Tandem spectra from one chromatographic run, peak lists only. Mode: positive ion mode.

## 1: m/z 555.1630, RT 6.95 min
strong (>30%): 411.041 469.073 469.093 555.171
medium (5-30%): 122.117 207.073 219.102 251.090 280.229 291.088 292.103 306.249 315.161 336.138 337.166 341.154 345.148 352.992 393.028 412.765 469.105 470.090 494.263 513.392 536.361 537.265 538.217 546.302

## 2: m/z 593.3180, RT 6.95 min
strong (>30%): 138.097 149.026 149.092 189.059 250.218 253.183 279.141 314.157 314.198 320.084 332.181 340.153 341.267 359.171 369.289 385.105 405.165 412.225 446.145 449.175 457.187 465.333 480.276 505.199 527.364 528.798 533.240 575.416

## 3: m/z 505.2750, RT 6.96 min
strong (>30%): 505.279
medium (5-30%): 114.095 147.046 179.107 184.040 192.169 207.074 207.137 213.180 215.053 221.114 247.050 263.141 265.106 293.130 323.157 339.168 345.258 363.969 368.233 375.164 389.174 389.190 405.285 447.306 451.324 464.195 465.179

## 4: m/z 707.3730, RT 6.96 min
strong (>30%): 707.367
medium (5-30%): 207.072 224.135 327.088 414.800 459.141 578.939 637.291 642.812 678.390
weak (<5%): 100.114 163.144 234.188 252.153 261.125 278.081 311.232 365.169 426.202 462.348 598.754 604.072 637.266 651.480 651.937 696.973 697.538 699.850

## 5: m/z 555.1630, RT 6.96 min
strong (>30%): 411.039 469.091
medium (5-30%): 149.018 151.076 187.114 204.991 251.093 265.111 273.079 352.994 456.410 458.296 459.380 469.070 470.090 481.226 519.271 537.231
weak (<5%): 164.077 267.163 350.102 350.147 369.232 393.027 466.174 474.111 475.368 494.252

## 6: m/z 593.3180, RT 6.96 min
strong (>30%): 509.785 593.321
medium (5-30%): 107.054 121.092 143.026 151.124 193.050 207.061 213.089 294.158 328.171 340.028 342.061 396.176 412.216 438.210 439.318 451.730 459.927 468.746 492.915 508.774 526.291 533.099 547.329 553.032 576.346 584.327

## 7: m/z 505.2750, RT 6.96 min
strong (>30%): 121.067 163.085 265.107 319.220 367.315 447.255 459.237 487.222
medium (5-30%): 159.121 175.080 231.135 249.145 263.123 266.207 267.131 279.121 282.135 292.980 296.131 323.109 352.187 368.258 371.241 378.027 387.223 419.177 459.227 489.214

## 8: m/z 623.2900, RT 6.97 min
strong (>30%): 216.136 265.107 355.209
medium (5-30%): 131.041 131.052 182.164 213.199 217.137 244.129 264.200 265.148 266.108 267.105 267.118 273.170 335.163 362.151 380.160 380.183 410.304 413.122 421.194 530.372 536.220 542.183 580.294 582.180 615.288

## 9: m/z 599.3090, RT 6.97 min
strong (>30%): 149.073 163.048 189.057 207.078 208.161 317.717 327.914 340.186 346.272 349.193 392.229 397.112 399.182 410.302 413.475 444.230 445.261 462.717 463.221 479.147 487.303 496.032 558.371 561.203 569.875 574.965 581.120 591.307

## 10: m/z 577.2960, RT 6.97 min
strong (>30%): 207.067 265.116 296.148 301.086 366.249 434.222 439.242 446.209 495.053 496.328 512.255 533.299 542.333 549.286 559.270 560.322 568.321
medium (5-30%): 149.024 153.118 208.041 240.103 257.070 311.165 391.677 394.222 399.227 491.268 505.248

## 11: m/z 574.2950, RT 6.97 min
strong (>30%): 59.051 81.072 133.073 133.080 155.076 163.846 197.037 205.106 218.161 227.131 247.063 248.149 265.114 289.153 318.210 358.701 365.269 412.266 443.260 475.243 484.783 497.223 506.322 528.727 545.285 545.775 548.313 565.317

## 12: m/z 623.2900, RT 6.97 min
strong (>30%): 131.048 149.032 199.118 216.144 227.130 265.106 278.191 311.165 327.103 352.745 355.195 362.165 392.175 413.141 414.126 415.128 430.701 442.234 499.157 588.182 605.356 623.285
medium (5-30%): 336.197 395.069 470.504 530.245 583.169 593.323

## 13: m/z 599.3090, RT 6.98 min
strong (>30%): 99.047 182.135 210.088 217.153 221.073 224.243 239.061 243.122 257.240 265.102 278.142 324.233 336.152 357.775 375.129 390.335 428.176 458.300 471.279 479.151 480.152 486.273 486.921 489.236 556.316 579.762 582.251 591.744

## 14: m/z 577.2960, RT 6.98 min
strong (>30%): 577.301
medium (5-30%): 196.108 201.057 210.169 229.056 234.117 251.098 252.191 293.100 337.132 348.221 351.135 357.176 377.211 404.151 495.271 531.284 533.311 533.337 533.744 540.727 548.797 560.302 569.334
weak (<5%): 231.102 273.104 303.229 422.188

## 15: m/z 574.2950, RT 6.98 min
strong (>30%): 133.089 144.084 175.139 202.127 207.071 255.099 278.124 280.128 341.240 376.202 424.383 455.209 489.520 494.458 516.274 529.262 533.345 545.289 565.312 566.298 566.327
medium (5-30%): 207.141 213.125 268.145 277.159 303.110 454.911 493.756

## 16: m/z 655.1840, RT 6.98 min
strong (>30%): 265.104 265.116 453.119
medium (5-30%): 149.023 161.145 199.112 208.060 333.177 391.099 409.743 431.131 431.261 443.247 454.119 594.205 638.311
weak (<5%): 102.066 207.072 272.155 302.697 519.246 594.229 638.276

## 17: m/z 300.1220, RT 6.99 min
strong (>30%): 172.072 172.080
medium (5-30%): 129.070 173.076 173.084 200.076 254.157 255.161
weak (<5%): 95.088 105.076 128.066 129.075 130.081 135.087 135.114 143.046 143.056 157.072 158.060 159.114 181.106 200.065 200.128 211.140 223.130 240.224 282.137 282.147

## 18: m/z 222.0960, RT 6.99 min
strong (>30%): 166.074 207.107 222.099
medium (5-30%): 77.043 91.052 93.068 107.083 110.980 119.078 122.027 134.103 145.108 149.101 149.107 154.064 157.091 161.049 161.117 162.047 175.055 194.083 195.105 203.054 205.111 206.091 206.099 208.086 208.116

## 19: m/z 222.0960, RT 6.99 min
strong (>30%): 207.105
medium (5-30%): 83.051 91.050 93.065 93.078 103.056 117.070 122.066 124.031 140.057 140.079 147.003 147.015 151.074 160.115 161.044 166.063 166.085 172.134 176.058 176.137 177.146 179.034 180.081 181.082 193.111 208.090 208.108

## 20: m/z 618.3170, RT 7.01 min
strong (>30%): 141.085 193.076 209.168 228.156 229.164 252.127 267.722 269.142 283.128 303.078 352.138 396.060 415.230 425.235 429.129 440.176 462.744 528.272 536.335 537.104 552.113 559.209 570.258 573.372 584.262 589.336 600.386 600.655

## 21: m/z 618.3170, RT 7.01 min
strong (>30%): 618.321
medium (5-30%): 129.096 191.118 229.119 302.253 311.127 332.079 347.224 388.703 393.196 398.157 398.232 408.793 414.325 450.233 495.039 502.237 503.221 547.829 550.795 562.227 574.256 578.148 580.305 582.369 589.327 600.316 601.239

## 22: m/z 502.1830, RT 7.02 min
strong (>30%): 331.122 403.096
medium (5-30%): 127.049 149.026 151.026 173.060 222.160 265.108 297.137 297.155 310.115 310.137 314.195 321.135 327.149 331.107 331.137 336.228 360.266 396.320 405.280 428.375 443.208 461.152 461.210 461.265 473.238 484.302

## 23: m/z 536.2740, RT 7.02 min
strong (>30%): 536.273
medium (5-30%): 119.090 163.112 233.120 237.206 240.175 254.244 265.107 281.188 301.133 305.147 322.128 357.189 371.241 394.150 404.201 417.260 420.227 423.961 432.243 438.236 450.236 460.351 466.159 495.108 504.289 518.282 519.315

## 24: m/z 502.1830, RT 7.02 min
strong (>30%): 99.042 172.140 218.154 233.093 235.167 239.042 305.148 331.118 374.121 403.108 443.167 453.195 467.212 484.268 490.220
medium (5-30%): 115.965 156.088 161.107 177.098 179.113 182.124 219.070 244.148 287.087 332.141 341.243 403.184 475.207

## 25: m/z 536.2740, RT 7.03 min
strong (>30%): 113.067 176.123 184.122 204.140 207.064 207.134 215.142 219.100 254.119 265.109 271.103 272.170 285.095 301.059 361.164 365.329 410.235 421.083 427.326 438.235 445.255 451.250 454.309 457.215 465.307 488.190 490.307 495.142

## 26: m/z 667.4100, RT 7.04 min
strong (>30%): 123.083 172.108 187.119 207.064 236.065 246.138 286.141 289.143 294.184 359.111 380.250 413.122 422.241 472.403 478.325 486.814 505.501 516.279 540.126 558.350 561.378 572.424 580.136 607.405 611.016 627.204 648.409 650.421

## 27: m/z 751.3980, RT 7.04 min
strong (>30%): 194.120 227.130 240.239 276.141 293.255 305.167 327.136 334.226 357.267 373.172 385.115 410.186 415.218 440.784 469.240 564.249 580.290 596.805 599.323 607.685 628.033 652.296 659.191 661.178 705.383 707.419 730.062 740.281

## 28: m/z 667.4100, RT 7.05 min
strong (>30%): 118.093 126.129 240.237 247.105 247.113 261.166 321.218 370.233 372.994 389.819 391.166 401.202 417.198 424.257 496.750 502.239 504.211 506.256 538.325 551.375 585.233 588.290 590.188 590.305 590.351 623.344 632.324 659.304

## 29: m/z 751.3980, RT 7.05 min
strong (>30%): 423.291 751.408
medium (5-30%): 455.859 475.217 707.738
weak (<5%): 227.126 235.219 240.232 240.257 331.242 381.787 455.116 466.273 481.879 501.017 522.415 523.115 529.020 596.345 596.778 620.883 636.276 670.981 672.433 704.316 705.326 734.281 742.682

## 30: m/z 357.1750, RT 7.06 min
strong (>30%): 313.212
medium (5-30%): 114.098 119.080 133.099 149.118 169.148 187.041 201.148 216.042 217.135 223.152 224.154 231.125 238.740 241.159 276.134 284.165 291.021 294.130 298.092 298.139 299.125 302.181 315.232 317.132 334.162 339.159 339.217

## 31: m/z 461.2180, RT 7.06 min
strong (>30%): 222.020 240.232
medium (5-30%): 223.023 241.231 241.244
weak (<5%): 175.157 176.958 183.177 207.068 286.287 304.126

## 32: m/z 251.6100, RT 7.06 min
strong (>30%): 95.090 105.077 135.017 171.118 173.131 175.066 195.078 195.119 222.123 222.131 238.141
medium (5-30%): 91.054 100.113 106.039 107.082 107.090 120.086 120.092 128.103 137.097 159.120 177.076 181.090 184.115 195.094 210.949 238.152 240.240

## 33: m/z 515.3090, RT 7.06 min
strong (>30%): 320.254 338.236 338.270 409.309 410.307 515.315
medium (5-30%): 72.081 72.085 207.072 249.187 292.221 320.245 320.267 338.281 339.269 339.283 352.286 356.242 363.302 366.245 366.263 384.282 391.292 394.120 410.319 438.314 455.314 474.217

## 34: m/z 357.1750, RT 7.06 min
strong (>30%): 100.112 101.004 148.997 169.098 179.091 192.110 194.132 204.002 218.123 228.142 231.121 237.018 239.110 258.126 283.214 294.153 312.201 313.201 317.146 332.045 340.197 357.179
medium (5-30%): 91.055 183.129 227.106 227.139 297.152 347.082

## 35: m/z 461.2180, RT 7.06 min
strong (>30%): 222.021 240.233
medium (5-30%): 241.234
weak (<5%): 223.023 241.251

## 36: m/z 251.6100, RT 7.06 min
strong (>30%): 116.063 123.116 180.089 187.141 193.075 195.112 235.137 237.156 240.237
medium (5-30%): 81.068 93.073 112.991 114.052 121.100 122.033 131.083 133.096 135.013 142.127 158.047 163.112 167.085 181.088 191.101 196.110 206.091 236.150 238.156

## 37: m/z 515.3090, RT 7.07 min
strong (>30%): 320.261 338.263 409.309
medium (5-30%): 133.099 240.230 243.195 288.176 292.234 309.275 321.267 334.285 337.241 338.229 338.277 356.264 366.258 366.281 367.270 391.314 409.286 409.321 410.310 455.309 456.224 475.219 479.317 484.137 499.220

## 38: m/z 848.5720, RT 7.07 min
strong (>30%): 423.288 424.292 425.289 426.291 848.573
medium (5-30%): 240.233 241.236
weak (<5%): 242.238 427.294 665.528

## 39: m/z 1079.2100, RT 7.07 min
strong (>30%): 867.552 868.557
medium (5-30%): 445.273 869.557
weak (<5%): 446.281 870.575

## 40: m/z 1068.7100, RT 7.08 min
strong (>30%): 857.553 1068.699
medium (5-30%): 423.290 845.583 846.573 857.054 858.046 858.077 858.565
weak (<5%): 240.228 240.242 424.291 445.264 634.654 645.912 646.415 646.442 845.546 847.577 848.561 856.549 857.085 858.534 859.038 859.071 867.549 869.522 869.562

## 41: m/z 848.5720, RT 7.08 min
strong (>30%): 423.289 424.293 425.289 426.291 848.574
medium (5-30%): 240.233 241.234
weak (<5%): 241.243 242.241 427.299 445.271

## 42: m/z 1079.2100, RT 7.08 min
strong (>30%): 867.553 868.560
medium (5-30%): 445.271 869.550 869.583
weak (<5%): 870.567

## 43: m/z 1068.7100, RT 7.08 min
strong (>30%): 857.552 1068.697
medium (5-30%): 423.293 445.271 845.573 857.064 858.055 858.545
weak (<5%): 240.231 423.272 423.313 424.280 645.426 646.400 646.942 825.323 828.711 847.576 856.554 858.576 859.057 867.544 868.548 871.581 892.520 1012.080 1038.925 1065.018

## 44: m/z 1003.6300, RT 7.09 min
strong (>30%): 445.270 581.342 1003.620
medium (5-30%): 446.274 582.344

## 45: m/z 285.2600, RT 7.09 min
strong (>30%): 240.233
medium (5-30%): 241.239
weak (<5%): 95.089 109.104 183.173

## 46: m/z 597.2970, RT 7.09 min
strong (>30%): 537.287
medium (5-30%): 392.214 438.220 498.246 538.284 538.309

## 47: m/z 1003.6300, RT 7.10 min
strong (>30%): 445.271 581.342
medium (5-30%): 446.277 582.335 1003.624
weak (<5%): 582.364

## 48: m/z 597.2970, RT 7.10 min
strong (>30%): 537.286
medium (5-30%): 392.212 438.209 438.227 498.249 538.291
weak (<5%): 393.228 499.238

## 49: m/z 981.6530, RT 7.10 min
strong (>30%): 423.294
medium (5-30%): 240.234 424.293 445.269
weak (<5%): 240.247 258.108 285.095 397.087 425.274 425.293 428.782 475.346 529.125 557.342 658.324 687.209 780.881 784.542 946.445 979.366

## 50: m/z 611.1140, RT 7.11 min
strong (>30%): 207.064 265.107 305.100 387.122 444.247 453.115 460.255 462.251 498.255 498.269 498.297 512.285 513.304 529.143 552.245 553.144
medium (5-30%): 146.101 343.155 347.074 434.140 446.285 453.135 453.197 453.276 454.133 490.243 530.238 552.220

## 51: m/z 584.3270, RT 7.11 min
strong (>30%): 211.097 438.226 524.300 543.156
medium (5-30%): 187.086 191.127 209.150 300.106 351.238 357.139 367.156 395.168 400.106 400.221 429.158 447.237 460.314 466.651 478.297 481.279 511.223 524.349 526.183 527.770 544.153 544.263 566.427 579.333

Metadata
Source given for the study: cover crops
Preparation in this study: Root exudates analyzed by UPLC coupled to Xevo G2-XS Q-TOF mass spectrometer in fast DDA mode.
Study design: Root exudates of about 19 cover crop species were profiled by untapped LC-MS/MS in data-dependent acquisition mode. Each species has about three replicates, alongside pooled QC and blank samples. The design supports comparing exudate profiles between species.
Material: root exudate
Data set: CoverCrop RootExudates LCMS/MS DDA
